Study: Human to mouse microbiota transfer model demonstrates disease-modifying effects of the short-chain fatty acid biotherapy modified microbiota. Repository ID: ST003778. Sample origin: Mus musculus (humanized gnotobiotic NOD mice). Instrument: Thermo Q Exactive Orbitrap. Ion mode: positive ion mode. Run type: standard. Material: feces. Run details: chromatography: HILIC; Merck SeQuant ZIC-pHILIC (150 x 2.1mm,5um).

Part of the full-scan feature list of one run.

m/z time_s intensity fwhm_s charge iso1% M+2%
337.237 223 1.6e5 22 - - -
250.055 223 1.6e5 25 - - -
167.143 223 1.6e5 19 - - -
211.206 223 1.5e5 20 - - -
221.154 223 1.4e5 26 - - -
273.187 223 1.4e5 15 - - -
305.212 223 1.3e5 8 - - -
315.176 223 1.2e5 8 - - -
256.166 223 1.2e5 9 - - -
337.105 224 2.8e5 32 - - -
319.117 224 2.5e5 25 - - -
336.072 224 2.2e5 22 - - -
309.113 224 1.9e5 27 - - -
136.022 224 1.6e5 8 - - -
217.159 224 1.1e5 9 - - -
136.121 225 3.9e5 23 - - -
366.156 225 2.3e5 20 - - -
294.243 225 2.0e5 26 - - -
269.116 225 2.0e5 14 - - -
135.081 225 1.9e5 42 - - -
105.070 225 1.7e5 23 - - -
266.233 225 1.7e5 12 - - -
219.196 225 1.5e5 19 - - -
257.175 225 1.5e5 12 - - -
335.089 225 1.4e5 13 - - -
536.212 225 1.3e5 23 - - -
296.171 226 3.3e5 20 - - -
297.112 226 3.2e5 25 - - -
97.065 226 1.8e5 20 - - -
300.181 226 1.7e5 26 - - -
185.154 226 1.7e5 19 - - -
111.117 226 1.7e5 32 - - -
247.154 226 1.4e5 10 - - -
93.070 226 1.4e5 6 - - -
352.249 226 1.4e5 16 - - -
384.296 227 3.1e5 16 - - -
250.202 227 3.1e5 16 - - -
239.164 227 3.0e5 29 - - -
284.222 227 2.3e5 38 - - -
401.248 227 1.4e5 6 - - -
